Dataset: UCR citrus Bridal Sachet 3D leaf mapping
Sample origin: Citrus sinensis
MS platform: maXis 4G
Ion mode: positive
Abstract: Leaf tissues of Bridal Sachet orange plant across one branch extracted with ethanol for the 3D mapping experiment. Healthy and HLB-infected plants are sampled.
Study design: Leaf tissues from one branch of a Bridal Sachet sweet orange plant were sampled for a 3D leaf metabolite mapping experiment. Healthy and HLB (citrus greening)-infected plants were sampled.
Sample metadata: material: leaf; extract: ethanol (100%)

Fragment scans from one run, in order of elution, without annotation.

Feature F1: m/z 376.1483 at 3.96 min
79.0596 5
130.0629 10
138.0296 4
154.0192 5
171.0651 6
173.0461 4
218.0849 9
246.0848 4
287.1095 4
312.1266 6
355.1243 6
356.1246 5
363.1352 8
376.1518 100

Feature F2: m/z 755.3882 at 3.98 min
165.0893 100
203.1110 9
337.2341 7
345.0627 18
346.0683 16
347.0879 7
373.1956 11
443.1377 22
444.1363 9
489.3220 49
490.3271 9
491.3323 10
610.3266 10
752.3920 7

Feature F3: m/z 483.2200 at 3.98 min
97.0976 9
145.0444 10
161.1330 11
206.0473 11
216.2027 13
222.0780 11
263.1440 10
267.7248 9
269.2104 12
329.1255 10
367.6823 11
368.1311 10
400.0701 9
483.2197 100

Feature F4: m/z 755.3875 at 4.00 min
165.0903 100
166.0922 27
269.1726 12
330.0370 9
337.2352 13
345.0606 33
346.0658 45
347.0690 13
443.1324 22
444.1339 32
489.3234 27
490.3213 14
507.3275 20
657.1915 9

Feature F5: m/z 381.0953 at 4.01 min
145.0349 3
147.0752 4
173.0044 5
208.0286 3
208.0750 5
221.1130 3
253.1870 3
255.0191 3
264.1368 4
351.0555 3
359.0711 5
366.0696 16
379.2363 6
381.0981 100

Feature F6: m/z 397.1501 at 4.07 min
87.0416 11
97.0943 10
109.0180 13
109.0458 11
116.0590 13
125.0550 14
125.0988 22
205.0002 14
220.9930 11
234.0402 13
279.1529 14
303.1550 11
325.1236 18
397.1510 100

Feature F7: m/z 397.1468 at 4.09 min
101.0562 10
137.0560 12
191.0852 14
195.0165 12
221.0517 12
249.1676 14
263.0056 11
292.0141 12
315.1751 19
325.1209 27
326.1333 9
347.1159 12
395.2715 10
397.1466 100

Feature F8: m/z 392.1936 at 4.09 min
99.0409 100
144.0567 9
145.0961 8
145.1206 9
158.9863 11
171.0414 6
275.1181 7
285.1218 8
289.1824 9
322.1920 10
342.0285 10
351.0706 6
372.1649 6
374.6893 6

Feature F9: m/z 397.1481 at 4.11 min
95.0837 13
123.0362 13
146.0238 8
154.9458 9
157.0981 11
159.1153 8
161.1030 9
189.0027 10
191.0850 11
228.0633 9
269.0605 8
317.2662 11
325.1240 9
397.1460 100

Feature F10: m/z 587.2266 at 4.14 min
127.0361 14
128.0591 11
159.1154 100
160.1242 9
161.1199 11
177.1245 19
201.1284 11
281.0335 12
285.1508 11
329.1829 9
372.1391 8
389.1704 9
464.6826 8
509.2370 8

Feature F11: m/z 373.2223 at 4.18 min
81.0287 7
142.9824 6
199.1462 6
217.0580 6
223.1348 10
231.0899 11
234.0368 7
255.2661 7
267.1355 7
279.1331 9
293.1359 14
294.1362 8
326.1317 7
373.2234 100

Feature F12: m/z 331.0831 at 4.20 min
140.1087 2
149.0563 5
168.0023 6
169.0105 2
186.0182 4
189.0466 3
245.0386 3
273.0426 3
301.0452 5
316.0590 50
317.0665 10
318.0478 2
329.1983 4
331.0841 100

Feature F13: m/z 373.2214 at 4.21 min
95.0790 7
129.0620 5
150.0873 5
154.0274 5
206.0895 6
212.0706 7
252.0787 6
253.0958 6
285.0989 6
293.1348 9
316.0476 6
317.1063 5
325.1251 19
373.2226 100

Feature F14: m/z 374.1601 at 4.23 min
126.0180 12
156.0289 13
191.0610 18
207.0721 15
211.0633 27
237.0311 11
237.0779 14
293.1288 13
318.1130 28
325.1220 100
326.1243 19
333.1186 13
351.1405 14
374.1592 97

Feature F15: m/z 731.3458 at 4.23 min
131.0837 3
175.1498 2
185.0451 3
207.0649 8
269.1700 5
271.1664 3
327.1367 4
349.2323 4
350.2219 3
471.2300 3
569.2938 10
570.3038 4
728.3401 5
731.3457 100

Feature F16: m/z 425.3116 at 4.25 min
117.0888 100
118.0869 13
175.1312 69
217.1923 14
233.1761 40
251.1846 17
252.0770 12
302.0994 13
323.1683 12
359.0501 13
374.1638 12
423.1444 12
423.2285 27
425.3159 58

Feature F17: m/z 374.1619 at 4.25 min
97.0250 17
150.0305 32
178.0222 16
181.0097 15
191.0664 22
196.0368 47
211.0611 100
237.0280 15
237.0941 16
244.0977 16
252.0946 15
325.1198 27
333.1190 15
374.1599 60

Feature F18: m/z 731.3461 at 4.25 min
149.0224 5
175.0376 6
207.0615 12
215.1350 6
221.0805 19
259.1154 5
276.1176 5
303.0826 6
347.0946 8
519.2830 5
549.2592 5
569.2950 21
729.3967 8
731.3458 100

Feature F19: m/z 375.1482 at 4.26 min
156.0334 8
163.0660 11
191.0652 10
199.0209 6
208.0347 7
211.0599 38
228.0562 7
255.0984 6
292.9580 6
325.1160 11
325.1449 7
359.7482 6
373.2212 22
375.1441 100

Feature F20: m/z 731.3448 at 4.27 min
184.0912 7
221.0806 13
223.0887 7
226.1180 7
229.1408 8
347.0740 13
413.0516 7
489.2843 8
569.2994 15
570.3152 7
643.1550 8
727.4431 7
729.3367 7
731.3437 100

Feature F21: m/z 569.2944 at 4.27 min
195.9133 16
227.2025 10
245.0942 9
258.1177 10
303.2505 12
311.1479 20
322.1868 10
332.0391 9
377.1577 10
400.1182 10
566.2132 11
566.2618 10
567.2713 39
569.2948 100

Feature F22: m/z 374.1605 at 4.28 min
181.0861 24
196.0367 21
211.0426 18
221.1128 17
237.0893 29
244.0998 42
252.0956 33
269.1047 19
293.1373 28
293.2164 21
318.1146 40
325.1266 100
333.1179 19
374.1597 66

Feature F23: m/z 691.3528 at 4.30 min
137.0585 11
149.1310 8
155.1023 8
173.0427 13
177.1277 10
229.1494 10
244.1045 9
269.1743 100
270.1804 25
349.2423 32
413.2160 19
511.2895 28
673.3535 12
674.3181 9

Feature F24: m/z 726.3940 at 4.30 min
149.0961 28
221.0806 58
255.1588 43
269.1737 100
270.1771 54
275.1973 36
347.0767 27
349.2392 62
361.0849 26
367.2535 40
441.1760 26
511.2849 26
529.3268 30
536.1254 34

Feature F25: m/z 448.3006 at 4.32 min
89.0583 17
135.0652 11
147.1029 13
163.1116 11
227.0693 13
269.1638 13
271.1404 11
279.0489 17
303.2349 12
312.0796 15
393.0625 13
445.2844 31
446.2832 51
448.2949 100

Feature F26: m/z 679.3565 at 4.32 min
161.0928 11
177.0502 24
293.0506 10
303.0649 11
374.6689 12
417.2003 14
431.3112 12
521.1209 10
593.3456 23
635.3585 64
636.3379 10
645.2578 12
662.6166 11
679.3563 100

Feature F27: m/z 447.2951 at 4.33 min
121.0971 4
131.0018 4
177.1166 3
207.0426 3
230.1656 3
285.1118 3
314.0536 6
354.1062 3
362.4210 3
398.0745 4
444.2643 3
444.9101 3
445.2788 65
447.2973 100

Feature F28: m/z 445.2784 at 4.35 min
115.0417 2
118.0913 3
127.0427 3
175.1284 2
227.0683 2
245.1442 2
313.1508 3
317.0546 2
345.0753 2
346.0611 3
348.0803 2
364.0239 2
443.2646 4
445.2788 100

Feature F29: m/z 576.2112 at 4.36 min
191.1859 13
246.0621 13
259.0486 20
274.0303 18
284.0656 16
301.0571 48
302.0634 66
303.0709 21
316.0843 100
317.0890 68
318.0941 25
414.1436 16
478.1388 42
479.1386 46

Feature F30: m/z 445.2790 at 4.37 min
109.0970 2
161.0054 2
175.1302 3
217.1275 2
228.0487 2
248.8685 1
339.1135 2
340.1388 2
345.0487 1
353.1855 2
383.1957 1
425.2794 2
430.7125 1
445.2776 100

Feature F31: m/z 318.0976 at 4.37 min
162.1301 5
163.0711 5
171.0667 9
186.0552 12
214.0539 9
229.0754 15
229.1939 5
257.0674 23
260.0561 6
269.1501 6
285.0607 41
302.0693 14
303.0766 16
318.1010 100

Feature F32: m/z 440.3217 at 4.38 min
115.0724 65
117.0879 78
175.1319 68
231.2195 20
233.1745 45
234.1756 13
285.0535 14
289.1990 18
291.2122 17
313.0507 13
345.0558 13
397.0954 21
423.2860 18
440.3227 100

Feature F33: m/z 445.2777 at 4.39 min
109.0263 2
230.1961 2
233.1637 2
251.0221 1
275.0641 2
289.2162 2
307.1624 2
365.1470 2
367.0904 2
375.0994 2
387.2030 2
389.1591 1
443.2555 1
445.2793 100

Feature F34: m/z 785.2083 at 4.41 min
231.1654 5
311.1554 5
381.0649 13
382.0651 9
396.0873 16
397.0876 20
398.0876 10
411.1077 100
412.1063 27
413.1159 6
560.4355 5
635.2780 4
781.4288 6
782.4239 4

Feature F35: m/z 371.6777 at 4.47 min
181.0149 5
299.0536 5
314.0801 7
315.0863 8
328.0544 5
329.1023 5
340.6543 8
343.0819 72
344.0900 17
349.6654 17
357.0974 12
358.1059 12
362.6740 10
371.6791 100

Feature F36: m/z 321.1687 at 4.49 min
179.0025 7
214.1463 14
217.1287 5
239.0470 5
241.1519 6
243.1685 9
264.9808 10
281.0208 5
302.0494 7
307.2172 7
319.1072 10
321.1709 100

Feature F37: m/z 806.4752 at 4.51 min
89.0565 23
97.0981 21
133.0845 35
229.1635 15
323.0842 16
369.1159 15
373.1258 26
523.3815 46
541.3893 44
545.3613 18
673.4204 19
695.3245 15
767.4468 59
806.4791 100

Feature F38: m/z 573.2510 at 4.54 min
99.0255 10
197.1330 12
297.1562 10
306.2477 11
323.1711 10
343.1356 13
371.1566 10
479.7053 9
483.2077 10
496.2338 13
507.1884 9
559.2347 16
559.3799 9
573.2473 100

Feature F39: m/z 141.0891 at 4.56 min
79.0507 6
81.0654 37
109.0377 6
109.0602 27
113.0574 6
114.0875 4
129.0345 8
141.0881 100

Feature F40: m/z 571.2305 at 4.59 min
115.0477 2
117.0670 6
127.0378 2
131.0828 2
147.0543 4
159.1157 19
160.1168 3
177.1252 6
305.1635 4
323.1772 25
324.1828 5
407.1762 1
569.2963 8
571.2309 100

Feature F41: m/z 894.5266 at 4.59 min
85.0262 17
127.0311 13
271.0795 14
289.0905 13
345.0582 27
346.0719 34
397.1140 14
433.1331 16
443.1329 33
444.1327 17
611.4630 15
629.4636 18
891.3903 12
894.5256 100

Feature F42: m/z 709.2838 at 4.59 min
193.1187 14
211.1297 17
212.9622 12
229.1435 13
285.1664 25
291.1927 21
292.1956 21
321.1648 83
322.1592 24
365.2351 44
381.0600 28
411.1063 100
412.1010 22
426.3203 13

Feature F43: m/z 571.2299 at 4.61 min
117.0680 8
127.0377 4
147.0544 5
159.1157 25
160.1168 3
177.1269 10
178.1320 1
305.1647 3
323.1790 20
324.1779 2
479.2535 2
527.2408 2
569.2936 31
571.2303 100

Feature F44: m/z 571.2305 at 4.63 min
99.0785 9
145.0471 10
154.1591 11
159.0817 11
159.1183 38
196.0702 10
296.1027 10
323.1377 14
323.1766 43
391.2763 9
477.5634 9
569.2531 19
569.2932 100
571.2296 77

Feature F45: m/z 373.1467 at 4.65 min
100.0476 34
158.9944 29
161.0138 29
163.0758 28
214.0694 36
216.0298 29
220.1065 33
292.1194 51
296.1375 31
314.0797 52
317.0710 86
342.0692 29
343.0770 100
354.1083 35

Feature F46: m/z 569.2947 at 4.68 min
129.0087 5
146.0478 5
159.1193 4
177.1228 5
180.0758 5
201.0945 7
296.2490 4
305.2302 5
323.1802 6
395.2273 5
457.2039 5
551.2641 5
567.2759 10
569.2952 100

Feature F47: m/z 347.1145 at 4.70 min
135.0595 11
136.0146 23
145.0295 21
164.0056 15
164.0205 13
177.0565 20
182.0195 12
197.0448 100
198.0592 25
200.0279 11
215.1145 11
239.0203 13
252.9075 12
347.1168 52

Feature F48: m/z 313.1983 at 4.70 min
131.0488 24
132.0510 8
133.0599 5
149.0603 14
151.0751 7
152.0748 8
182.1124 6
183.0994 8
198.9843 12
237.0301 5
248.1193 11
250.1568 8
297.2708 7
313.1981 100

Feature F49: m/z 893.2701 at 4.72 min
97.0270 16
145.0474 15
187.0584 18
253.0712 14
271.0867 13
289.0943 12
307.1047 18
317.0684 32
345.0643 67
346.0682 34
348.0710 12
443.1306 100
444.1570 15
639.2979 13

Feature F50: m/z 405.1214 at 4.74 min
191.1299 7
301.0689 9
315.0455 22
317.0623 8
355.0782 10
373.0890 33
375.0724 57
376.1025 7
388.1289 19
390.1445 8
398.9996 8
403.1389 100
403.3178 8
405.1264 43

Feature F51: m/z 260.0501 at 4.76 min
166.9969 12
195.0341 53
196.0278 11
197.0100 10
208.0310 17
209.0114 18
209.0424 11
223.0608 58
224.0643 53
225.0442 100
226.0461 70
227.0295 22
241.0283 11
244.0542 10

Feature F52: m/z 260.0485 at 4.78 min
75.0210 12
158.0230 15
167.0536 15
191.0012 12
197.0032 10
208.0308 18
209.0162 14
210.0088 9
223.0633 31
224.0654 80
225.0440 100
226.0491 60
227.0386 61
260.0509 12

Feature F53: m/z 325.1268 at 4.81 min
132.9603 7
175.1091 7
201.1175 6
218.0453 8
235.0172 8
243.2128 8
262.9907 8
264.2739 10
265.0321 7
315.0081 7
315.0614 15
318.0565 8
323.1440 10
325.1297 100

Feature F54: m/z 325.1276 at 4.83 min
83.0802 8
89.0555 7
148.9919 7
156.8884 8
185.0167 11
278.1629 8
297.0396 13
315.0586 9
323.1497 17
325.1313 100

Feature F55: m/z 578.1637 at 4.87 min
197.1360 5
299.0319 12
315.0850 5
349.2406 11
371.0629 46
372.0591 5
379.0666 10
380.0683 10
386.0850 41
387.0874 12
394.1003 5
395.0944 11
401.1104 7
578.1611 100

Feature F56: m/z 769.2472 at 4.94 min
365.0677 9
380.0827 6
395.0587 4
395.1114 100
396.1148 30
397.1244 40

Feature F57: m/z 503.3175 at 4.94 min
151.0026 6
152.0168 5
225.0753 6
291.2116 6
347.1498 6
350.1406 5
407.1010 5
412.7243 6
484.3661 6
485.2394 5
487.1420 6
494.6852 6
501.3015 13
503.3244 100

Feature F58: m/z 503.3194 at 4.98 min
83.0820 2
85.0265 3
131.0623 3
145.0472 2
250.1665 2
279.1314 2
357.0920 2
368.2976 3
404.8533 3
407.0322 2
482.0829 3
483.3600 4
501.3192 3
503.3201 100

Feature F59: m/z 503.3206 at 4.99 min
111.0720 3
184.0135 2
231.0352 2
249.0306 2
272.2423 2
302.1890 2
382.1376 2
430.5116 2
454.6890 2
461.0433 2
464.8486 2
480.2373 2
501.3138 3
503.3183 100

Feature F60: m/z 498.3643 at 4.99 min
115.0734 33
117.0897 79
175.1333 59
176.1333 13
216.9810 14
231.1543 17
233.1783 20
241.0992 13
416.9742 14
431.1923 17
481.3365 15
483.3549 22
495.4747 15
498.3660 100

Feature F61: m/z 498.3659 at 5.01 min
97.0282 12
115.0270 11
115.0731 29
117.0866 37
133.0826 10
175.1304 23
177.1531 10
231.1588 15
234.1794 13
338.0965 11
440.7209 11
464.3278 10
481.3429 29
498.3632 100

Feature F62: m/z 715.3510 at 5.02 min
123.1026 4
133.0972 4
159.0921 4
267.1132 4
296.1227 4
352.2614 8
373.0390 4
454.9477 6
553.2590 6
553.3016 12
643.6589 4
712.3602 6
713.3465 11
715.3520 100

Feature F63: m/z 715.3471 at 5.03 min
185.1327 6
258.1055 7
286.1373 8
332.0835 8
399.0235 7
411.1031 9
483.2068 7
526.0851 7
559.1405 7
577.6324 7
578.2850 6
664.7592 7
713.3291 18
715.3506 100

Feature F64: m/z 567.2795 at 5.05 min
155.0831 7
177.1250 14
267.0690 7
299.0671 7
303.0693 9
326.1798 9
350.2271 7
367.2500 8
407.0952 8
443.9430 7
477.2045 8
499.0637 7
565.2917 15
567.2776 100

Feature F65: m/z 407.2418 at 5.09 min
131.0836 7
145.0278 11
181.0455 7
191.0140 4
196.9443 4
202.9355 5
259.0567 5
292.0476 5
295.0730 6
299.0071 4
337.1944 4
358.9170 4
405.2373 8
407.2425 100

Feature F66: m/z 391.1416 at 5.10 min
151.0439 7
151.0772 13
152.0778 8
165.0554 16
209.0440 17
214.0666 6
223.0247 16
253.0703 100
254.0758 10
299.0565 7
344.0969 7
359.0734 13
389.1261 19
391.1416 60

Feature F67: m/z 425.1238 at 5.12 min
101.0550 9
171.1046 8
199.0006 5
209.0535 5
225.1180 7
232.2304 8
284.0408 7
291.9977 7
309.0434 5
377.9996 6
394.9822 7
395.0730 18
410.0970 15
425.1256 100

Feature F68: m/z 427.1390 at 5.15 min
168.9473 8
185.0081 6
222.0823 5
223.0288 8
233.0024 6
263.0527 24
351.0579 9
352.9629 5
357.0977 5
368.9717 6
395.0747 8
425.1252 24
425.2603 5
427.1399 100

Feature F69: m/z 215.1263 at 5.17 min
81.0632 8
105.0507 93
111.0798 10
123.0646 9
129.0611 12
150.0623 8
155.1062 13
162.0050 10
173.0658 10
182.1045 22
202.1276 24
204.0963 8
211.0528 9
215.1270 100

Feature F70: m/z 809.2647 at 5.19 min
281.1858 11
343.0825 21
373.0941 14
373.1293 100
373.1730 11
374.1328 31
375.1365 26
383.0117 10
401.0836 10
424.0884 12
524.4876 14
558.2966 11
660.2639 12
696.2028 12

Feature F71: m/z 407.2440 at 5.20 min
131.0009 15
177.1111 14
211.0238 38
216.9744 12
241.0713 64
249.1059 11
309.1723 12
340.1610 12
363.1546 13
364.1543 11
371.1347 13
376.0657 11
398.2017 14
407.2426 100

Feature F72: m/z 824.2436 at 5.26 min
395.0739 17
396.0756 3
401.0726 5
410.0995 7
425.1218 100
426.1256 17
623.1785 6
623.6813 5
624.1759 3

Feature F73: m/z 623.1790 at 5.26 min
305.0671 7
329.0470 5
330.0543 5
372.0419 5
373.0930 5
401.0700 54
402.0769 19
403.0747 5
409.0846 15
410.0766 4
416.0947 22
417.0984 9
594.1368 7
623.1767 100

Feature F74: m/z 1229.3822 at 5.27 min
395.0753 17
410.0982 7
425.1220 100
426.1256 21
427.1273 4
827.2525 17
828.2558 8

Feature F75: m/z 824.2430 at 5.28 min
395.0744 18
396.0771 3
410.0976 8
425.1221 100
426.1247 15

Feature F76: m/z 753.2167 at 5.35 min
335.0576 10
350.0802 8
365.1000 100
366.1081 19
367.1089 5
411.1091 7

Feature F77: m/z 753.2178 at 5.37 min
268.0502 4
278.1946 4
323.0847 4
335.0519 5
347.1308 4
350.0776 10
365.1028 100
366.1028 13
367.1094 12
371.1535 3
411.1118 10
415.2441 3
442.2362 3
555.3326 3

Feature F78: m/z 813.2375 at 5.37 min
199.0725 4
221.0825 7
243.1230 4
260.0744 5
365.1006 5
395.0770 15
407.2343 5
410.0921 9
411.1126 6
412.1124 4
425.1215 100
426.1309 17
446.2359 5
536.5150 4

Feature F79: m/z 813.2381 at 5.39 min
165.0515 6
167.0694 7
207.1430 7
266.1284 7
395.0811 10
396.0805 7
407.2408 15
408.2574 8
409.2579 8
411.1058 23
425.1238 100
426.1223 43
558.3893 6
665.4857 7

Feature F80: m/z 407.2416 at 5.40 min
186.1200 1
245.0300 1
287.0773 1
296.0783 1
303.3572 1
355.6940 1
363.1460 1
368.1862 1
371.2851 1
378.0815 1
398.1748 1
405.1549 2
405.2204 3
407.2419 100

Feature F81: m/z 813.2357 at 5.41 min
236.0528 10
388.1315 12
395.0778 37
407.2439 85
408.2437 30
411.1116 13
425.1181 100
426.1258 17
427.0746 12
427.1187 16
435.6635 12
642.0476 11
657.2485 11
698.4034 10

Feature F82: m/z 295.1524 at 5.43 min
105.9981 12
115.9995 8
119.0827 9
142.0187 18
159.1112 8
189.1109 10
209.1123 18
226.1039 8
236.1234 8
238.1013 8
249.1494 15
279.1948 8
293.2074 11
295.1525 100

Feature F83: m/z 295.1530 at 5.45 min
107.0870 11
110.0325 11
123.0400 7
137.1316 8
153.0522 7
158.9305 8
169.0117 8
179.1020 8
193.9982 8
194.1438 8
222.1119 9
249.1483 10
275.2108 11
295.1538 100

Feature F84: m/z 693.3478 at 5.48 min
133.0688 6
211.1553 6
286.1802 7
327.0887 13
358.1275 6
365.1042 10
373.1252 25
373.2526 9
465.2251 8
466.2191 9
596.0474 7
691.3428 6
691.6790 7
693.3429 100

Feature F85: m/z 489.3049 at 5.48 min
163.1079 8
219.1374 9
237.0189 9
245.0712 9
249.0658 13
289.1778 8
323.0712 9
381.2156 9
395.2302 11
401.1222 8
443.1013 9
446.9189 11
486.3669 11
489.3017 100

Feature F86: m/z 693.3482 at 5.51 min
165.0503 8
199.1215 7
217.0450 8
237.1568 8
246.9242 8
399.0337 8
425.0905 12
440.1046 9
442.1023 7
455.1335 37
469.2162 15
554.1017 8
590.1366 9
693.3443 100

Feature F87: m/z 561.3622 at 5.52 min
177.0547 5
201.1548 4
265.1188 4
269.1673 4
322.9732 4
333.1769 4
351.2421 4
373.1444 4
401.2251 5
455.1457 4
457.1364 5
542.4075 6
559.3480 4
561.3616 100

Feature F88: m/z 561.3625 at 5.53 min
77.0323 3
85.0218 4
89.0558 2
145.0469 4
149.1328 2
281.1013 2
311.2267 2
344.0496 3
433.1675 2
517.1938 3
523.0808 3
535.1122 4
546.2717 3
561.3619 100

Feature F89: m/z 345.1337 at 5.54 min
149.0061 12
169.0457 12
181.0144 11
211.0600 37
212.1083 13
234.9503 20
250.9636 11
278.9386 16
282.0858 11
285.0871 18
313.0719 39
321.0823 13
327.2035 15
343.1152 100

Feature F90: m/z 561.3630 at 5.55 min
149.0096 3
255.0849 3
269.1710 3
289.0278 2
308.0932 2
434.5271 3
442.7129 3
448.1434 2
466.0812 3
495.9956 2
503.3107 3
559.3493 3
559.7189 3
561.3616 100

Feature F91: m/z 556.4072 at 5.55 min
101.0904 13
115.0731 12
117.0865 100
175.1352 49
233.1825 34
242.0526 14
287.0523 12
338.1042 12
373.9435 11
398.8649 14
434.0064 16
434.0662 14
539.3688 14
556.4053 89
